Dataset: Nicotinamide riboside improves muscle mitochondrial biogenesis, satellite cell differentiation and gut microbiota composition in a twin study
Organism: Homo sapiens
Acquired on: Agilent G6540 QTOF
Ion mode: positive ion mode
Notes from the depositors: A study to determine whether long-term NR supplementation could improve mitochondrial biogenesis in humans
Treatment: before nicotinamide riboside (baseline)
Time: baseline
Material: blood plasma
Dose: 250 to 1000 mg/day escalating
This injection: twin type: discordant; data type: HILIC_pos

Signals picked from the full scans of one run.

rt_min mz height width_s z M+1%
5.95 374.360 7.4e2 7 - -
5.95 428.334 6.2e2 12 1 43
5.95 615.488 5.8e2 33 - -
5.95 469.395 5.4e2 9 - -
5.95 558.431 5.1e2 13 - -
5.95 235.154 4.8e2 4 - -
5.95 115.075 4.2e2 9 - -
5.96 256.176 7.0e2 17 - -
5.96 139.051 4.8e2 3 - -
5.96 566.569 4.3e2 4 - -
5.96 474.251 4.3e2 4 - -
5.96 242.223 3.6e2 8 - -
5.97 572.447 5.9e2 23 - -
5.97 297.279 5.4e2 6 - -
5.97 150.113 5.2e2 26 - -
5.97 378.328 4.6e2 4 - -
5.97 266.222 4.6e2 7 - -
5.97 297.241 4.6e2 15 - -
5.97 296.209 4.1e2 5 - -
5.97 365.343 4.0e2 10 - -
5.97 200.164 3.9e2 5 - -
5.98 314.341 5.6e2 20 - -
5.98 210.167 4.8e2 4 - -
5.98 333.297 4.6e2 16 - -
5.98 794.644 4.5e2 6 - -
5.98 162.125 4.2e2 4 - -
5.98 344.314 3.8e2 7 - -
5.99 336.311 7.6e2 7 - -
5.99 601.470 4.6e2 4 - -
5.99 298.222 4.5e2 6 - -
5.99 156.112 4.3e2 5 - -
5.99 428.379 4.3e2 9 - -
6.01 517.392 7.9e2 46 - -
6.01 613.479 3.8e2 5 - -
6.02 127.086 6.7e2 13 - -
6.02 628.505 6.1e2 16 - -
6.02 214.253 5.9e2 61 - -
6.02 253.188 4.3e2 4 - -
6.02 114.065 4.0e2 9 - -
6.03 139.086 4.0e2 5 - -
6.04 179.127 7.1e2 22 - -
6.04 586.466 6.4e2 2 - -
6.04 359.372 4.9e2 25 - -
6.04 114.054 4.1e2 4 - -
6.04 325.198 3.9e2 9 - -
6.05 279.158 6.2e2 15 - -
6.05 394.167 6.2e2 22 - -
6.05 86.096 5.5e2 13 - -
6.05 300.207 4.9e2 13 - -
6.06 222.148 6.0e2 15 - -
6.06 282.906 5.9e2 7 - -
6.06 363.312 4.9e2 10 - -
6.06 135.066 4.4e2 9 - -
6.06 518.279 4.3e2 14 - -
6.07 243.207 5.0e2 6 - -
6.07 327.078 4.9e2 5 - -
6.07 469.393 4.6e2 29 - -
6.07 283.262 3.7e2 4 - -
6.08 658.509 5.8e2 83 - -
6.08 131.162 4.6e2 20 - -
6.08 333.301 3.9e2 9 - -
6.09 707.492 7.1e2 41 - -
6.09 571.450 6.4e2 5 - -
6.09 166.124 5.6e2 6 - -
6.09 755.621 5.3e2 20 - -
6.09 586.460 4.9e2 5 - -
6.09 165.112 4.6e2 8 - -
6.09 384.402 4.1e2 15 - -
6.10 252.159 7.9e2 4 - -
6.10 195.185 7.6e2 7 - -
6.10 131.961 7.2e2 24 - -
6.10 182.962 6.4e2 24 - -
6.10 226.182 5.5e2 6 - -
6.10 313.365 5.1e2 27 - -
6.10 513.418 4.9e2 11 - -
6.10 311.222 4.3e2 7 - -
6.10 429.403 3.9e2 12 - -
6.10 277.200 3.8e2 4 - -
6.11 198.161 7.1e2 14 - -
6.11 203.058 5.2e2 15 - -
6.11 409.373 4.9e2 9 - -
6.11 702.537 4.6e2 4 - -
6.11 266.222 4.3e2 6 - -
6.11 211.145 3.9e2 6 - -
6.12 311.310 7.2e2 27 - -
6.12 281.197 7.0e2 10 - -
6.12 381.336 5.3e2 12 - -
6.12 89.060 4.9e2 8 - -
6.12 281.250 3.9e2 6 - -
6.13 143.117 7.5e2 17 - -
6.13 185.128 5.8e2 10 - -
6.13 234.149 5.2e2 15 - -
6.13 143.154 4.8e2 6 - -
6.13 615.487 4.7e2 13 - -
6.13 391.343 4.3e2 12 - -
6.13 794.643 4.3e2 10 - -
6.13 283.175 4.2e2 5 - -
6.13 251.149 3.7e2 2 - -
6.13 252.191 3.6e2 7 - -
6.14 709.516 6.5e2 18 - -
6.14 302.305 5.8e2 32 - -
6.14 285.296 5.2e2 18 - -
6.14 161.070 4.1e2 4 - -
6.15 225.128 7.2e2 10 - -
6.15 336.321 5.8e2 6 - -
6.15 572.446 5.6e2 7 - -
6.15 497.423 4.9e2 41 - -
6.15 313.270 4.7e2 4 - -
6.15 243.133 4.2e2 4 - -
6.15 499.852 3.9e2 8 - -
6.15 159.123 3.9e2 5 - -
6.16 311.313 6.2e2 3 - -
6.17 311.057 6.7e2 16 - -
6.17 256.178 5.0e2 4 - -
6.17 237.231 5.0e2 13 - -
6.17 636.342 4.9e2 6 - -
6.17 135.044 4.2e2 9 - -
6.18 83.060 6.0e2 16 - -
6.18 188.165 5.9e2 22 - -
6.18 197.127 5.9e2 14 - -
6.18 571.460 5.5e2 21 - -
6.18 488.271 4.9e2 40 - -
6.18 644.495 4.6e2 20 - -
6.18 210.160 4.2e2 4 - -
6.18 122.055 3.9e2 5 - -
6.19 220.133 6.2e2 12 - -
6.19 374.363 5.7e2 39 - -
6.19 437.346 5.4e2 20 - -
6.19 330.335 4.4e2 6 - -
6.19 111.055 4.1e2 20 - -
6.20 522.356 6.5e2 18 - -
6.20 558.434 5.5e2 22 - -
6.20 365.105 5.2e2 12 - -
6.20 289.292 5.0e2 18 - -
6.20 400.215 4.5e2 11 - -
6.21 425.366 7.6e2 36 - -
6.21 336.308 7.4e2 3 - -
6.21 261.961 5.2e2 6 - -
6.21 272.233 4.9e2 11 - -
6.21 440.362 4.6e2 10 - -
6.21 356.351 4.6e2 10 - -
6.22 183.112 7.5e2 5 - -
6.22 142.098 3.8e2 12 - -
6.22 254.163 3.8e2 6 - -
6.23 439.382 7.8e2 27 - -
6.23 229.195 5.0e2 3 - -
6.23 557.447 4.8e2 12 - -
6.23 271.917 4.7e2 6 - -
6.23 128.081 4.0e2 7 - -
6.23 157.133 3.7e2 9 - -
6.24 197.129 6.2e2 24 - -
6.24 419.058 5.0e2 10 - -
6.24 158.118 4.0e2 8 - -
6.24 541.451 3.9e2 10 - -
6.25 166.123 6.4e2 6 - -
6.25 284.925 5.4e2 20 - -
6.26 227.169 8.0e2 5 - -
6.26 212.121 7.5e2 7 - -
6.26 185.128 4.7e2 9 - -
6.26 208.168 4.2e2 5 - -
6.26 271.892 4.2e2 7 - -
6.27 138.057 7.0e2 20 - -
6.27 195.185 4.8e2 29 - -
6.27 391.335 4.7e2 4 - -
6.28 279.161 6.9e2 13 - -
6.28 209.137 6.3e2 11 - -
6.28 312.238 4.9e2 12 - -
6.28 679.510 4.5e2 32 - -
6.29 210.168 6.6e2 6 - -
6.29 133.065 4.5e2 5 - -
6.29 222.147 4.5e2 4 - -
6.29 378.323 4.1e2 13 - -
6.29 343.296 3.8e2 7 - -
6.30 256.175 6.1e2 18 - -
6.30 113.107 4.6e2 8 - -
6.30 120.982 4.5e2 12 - -
6.31 322.285 5.3e2 14 - -
6.31 313.367 4.7e2 7 - -
6.31 89.060 4.1e2 6 - -
6.31 414.880 4.0e2 4 - -
6.32 243.287 6.6e2 14 - -
6.32 74.096 6.0e2 12 - -
6.32 359.371 5.8e2 55 - -
6.32 499.853 4.4e2 20 - -
6.32 228.231 4.4e2 11 - -
6.32 181.133 4.0e2 9 - -
6.32 167.124 3.7e2 5 - -
6.33 336.318 6.3e2 12 - -
6.33 281.197 5.2e2 9 - -
6.33 333.115 4.9e2 12 - -
6.33 300.204 4.7e2 10 - -
6.33 585.464 3.9e2 10 - -
6.34 149.024 7.6e2 10 - -
6.34 532.294 5.9e2 21 - -
6.34 794.648 4.9e2 5 - -
6.34 166.087 4.6e2 7 - -
6.34 409.372 4.0e2 6 - -
6.34 339.881 4.0e2 12 - -
6.35 285.241 4.4e2 8 - -
6.35 220.135 4.1e2 5 - -
6.35 513.421 3.9e2 5 - -
6.35 180.103 3.8e2 8 - -
6.36 527.435 7.2e2 23 - -
6.36 114.065 5.7e2 12 - -
6.36 266.223 5.4e2 4 - -
6.36 170.128 5.3e2 27 - -
6.36 229.199 4.3e2 13 - -
6.37 251.152 4.5e2 8 - -
6.37 214.182 4.4e2 11 - -
6.37 114.091 4.0e2 4 - -
6.38 430.388 5.0e2 6 - -
6.38 165.111 4.7e2 13 - -
6.38 571.460 4.6e2 5 - -
6.39 663.503 6.7e2 6 - -
6.39 226.159 6.7e2 12 - -
6.39 166.123 6.1e2 16 - -
6.39 417.219 5.5e2 5 - -
6.39 169.098 5.1e2 16 - -
6.39 123.055 4.5e2 4 - -
6.39 124.039 3.8e2 6 - -
6.40 435.322 7.5e2 6 - -
6.40 709.508 4.5e2 7 - -
6.40 755.630 4.3e2 6 - -
6.40 167.118 4.1e2 8 - -
6.41 314.342 7.5e2 40 - -
6.41 152.118 6.8e2 6 - -
6.41 419.315 5.2e2 6 - -
6.41 211.143 5.1e2 8 - -
6.41 131.162 4.4e2 18 - -
6.41 228.232 3.8e2 6 - -
6.42 159.124 5.0e2 9 - -
6.43 239.146 6.2e2 5 - -
6.43 139.049 5.7e2 5 - -
6.43 220.132 4.4e2 7 - -
6.43 157.133 3.9e2 8 - -
6.43 381.340 3.8e2 15 - -
6.43 615.490 3.7e2 8 - -
6.43 613.476 3.6e2 10 - -
6.44 271.894 5.3e2 16 - -
6.44 208.169 4.1e2 8 - -
6.44 396.330 3.8e2 7 - -
6.44 137.068 3.8e2 5 - -
6.44 273.257 3.6e2 5 - -
6.45 353.945 6.8e2 38 - -
6.45 162.126 6.7e2 16 - -
6.45 377.140 6.0e2 6 - -
6.45 425.364 6.0e2 9 - -
6.45 527.428 5.6e2 4 - -
6.45 601.478 4.2e2 7 - -
6.45 255.231 4.1e2 4 - -
6.45 356.350 4.0e2 6 - -
6.45 505.262 3.6e2 2 - -
6.46 226.158 7.9e2 10 - -
6.46 628.500 6.4e2 18 - -
6.46 199.629 5.0e2 7 - -
6.46 372.351 4.5e2 5 - -
6.46 120.981 4.4e2 10 - -
6.47 483.409 6.8e2 34 - -
6.47 665.459 5.8e2 29 - -
6.47 300.200 5.6e2 9 - -
6.47 513.414 4.5e2 9 - -
6.47 344.227 4.3e2 3 - -
6.47 566.569 4.3e2 21 - -
6.47 585.445 4.1e2 14 - -
6.47 378.323 4.0e2 5 - -
6.48 282.278 6.5e2 20 - -
6.48 351.327 6.0e2 4 - -
6.48 385.348 5.1e2 9 - -
6.48 541.448 4.2e2 6 - -
6.48 750.561 3.9e2 12 - -
6.48 115.086 3.6e2 12 - -
6.49 227.175 6.9e2 13 - -
6.49 153.112 5.3e2 5 - -
6.49 240.143 4.2e2 4 - -
6.49 606.386 4.0e2 5 - -
6.49 223.215 3.7e2 4 - -
6.50 222.149 5.7e2 14 - -
6.50 339.878 4.7e2 4 - -
6.50 571.448 4.1e2 6 - -
6.50 379.321 4.1e2 5 - -
6.50 285.241 4.0e2 5 - -
6.50 544.417 3.8e2 9 - -
6.51 212.122 5.2e2 6 - -
6.51 128.081 4.6e2 3 - -
6.52 127.085 6.1e2 5 - -
6.52 313.920 5.9e2 27 - -
6.52 165.112 5.5e2 4 - -
6.52 114.065 5.2e2 4 - -
6.52 312.240 4.3e2 9 - -
6.52 417.212 4.1e2 13 - -
6.53 279.158 7.4e2 9 - -
6.53 74.095 6.0e2 3 - -
6.53 150.112 4.7e2 20 - -
6.53 557.443 4.5e2 7 - -
6.53 755.618 4.4e2 16 - -
6.53 333.297 4.2e2 5 - -
6.53 497.428 3.7e2 4 - -
6.53 224.989 3.7e2 5 - -
6.53 400.218 3.6e2 6 - -
6.54 125.071 5.2e2 7 - -
6.54 237.233 5.0e2 6 - -
6.54 488.270 3.9e2 8 - -
6.54 297.242 3.5e2 12 - -
6.55 527.436 4.8e2 5 - -
6.55 391.341 3.9e2 5 - -
6.57 352.312 5.3e2 7 - -
6.57 266.222 4.8e2 9 - -
6.57 566.575 4.8e2 5 - -
6.57 209.134 4.3e2 3 - -
6.57 110.059 4.1e2 4 - -
6.58 444.245 7.8e2 20 - -
6.58 316.322 5.9e2 6 - -
6.59 644.493 6.1e2 11 - -
6.59 198.159 6.0e2 9 - -
6.59 794.651 5.6e2 20 - -
6.59 152.947 5.1e2 23 - -
6.59 381.339 4.7e2 21 - -
6.60 572.448 6.0e2 20 - -
6.61 558.432 6.3e2 40 - -
6.61 428.337 5.8e2 49 - -
6.61 541.449 5.5e2 3 - -
6.61 372.346 5.1e2 15 - -
6.61 530.405 4.9e2 6 - -
6.61 136.063 4.4e2 6 - -
6.61 601.479 4.3e2 7 - -
6.61 513.419 4.1e2 11 - -
6.62 229.198 5.8e2 15 - -
6.62 153.102 4.2e2 5 - -
6.62 157.134 3.9e2 5 - -
6.63 425.365 6.3e2 13 - -
6.63 469.396 4.7e2 4 - -
6.63 814.639 4.6e2 12 - -
6.63 228.233 4.5e2 7 - -
6.63 184.143 4.5e2 12 - -
6.63 111.055 3.9e2 12 - -
6.64 396.329 5.4e2 9 - -
6.64 74.096 4.8e2 4 - -
6.64 209.135 3.9e2 4 - -
6.64 213.196 3.7e2 10 - -
6.65 336.318 5.8e2 8 - -
6.65 430.388 5.5e2 2 - -
6.65 152.119 4.8e2 5 - -
6.65 453.398 4.6e2 5 - -
6.65 101.060 4.1e2 13 - -
6.65 313.917 4.1e2 4 - -
6.65 162.127 3.7e2 9 - -
6.65 356.351 3.6e2 4 - -
6.66 243.286 5.7e2 7 - -
6.66 585.442 5.0e2 9 - -
6.66 284.928 4.9e2 6 - -
6.66 133.959 4.3e2 5 - -
6.66 210.163 3.9e2 6 - -
6.66 587.465 3.7e2 7 - -
6.67 225.133 7.4e2 9 - -
6.67 365.346 4.5e2 13 - -
6.67 120.982 4.0e2 6 - -
6.68 281.196 5.4e2 7 - -
6.68 123.055 5.3e2 7 - -
6.68 272.258 4.8e2 6 - -
6.68 532.298 4.5e2 2 - -
6.68 285.298 3.7e2 8 - -
6.69 282.906 7.0e2 7 - -
6.69 226.179 6.5e2 10 - -
6.69 432.281 6.2e2 3 - -
6.69 786.600 5.3e2 37 - -
6.69 198.622 5.0e2 4 - -
6.69 571.451 4.4e2 5 - -
6.69 782.637 3.6e2 17 - -
6.70 394.164 6.6e2 26 - -
6.70 402.358 6.0e2 10 - -
6.70 316.321 4.3e2 4 - -
6.70 114.091 4.1e2 6 - -
6.70 584.469 4.0e2 8 - -
6.71 223.153 5.7e2 4 - -
6.71 157.131 5.2e2 6 - -
6.71 587.469 3.9e2 4 - -
6.72 336.312 7.6e2 9 - -
6.72 203.062 7.5e2 43 - -
6.72 212.119 5.5e2 5 - -
6.72 312.238 3.8e2 7 - -
6.73 165.111 5.7e2 9 - -
6.73 222.149 5.5e2 7 - -
6.73 393.294 5.4e2 5 - -
6.73 413.265 5.3e2 9 - -
6.73 227.153 4.3e2 4 - -
6.74 425.369 5.8e2 8 - -
6.74 377.323 4.8e2 6 - -
6.74 257.221 4.6e2 3 - -
6.74 114.065 4.6e2 10 - -
6.74 385.347 4.3e2 6 - -
6.74 428.383 4.0e2 7 - -
6.75 384.401 5.7e2 13 - -
6.75 272.233 3.7e2 4 - -
6.76 527.435 7.9e2 18 - -
6.76 226.159 6.7e2 17 - -
6.76 572.446 5.7e2 19 - -
6.76 644.495 5.7e2 13 - -
6.76 351.329 5.3e2 18 - -
6.76 283.261 4.0e2 7 - -
6.76 484.450 3.7e2 9 - -
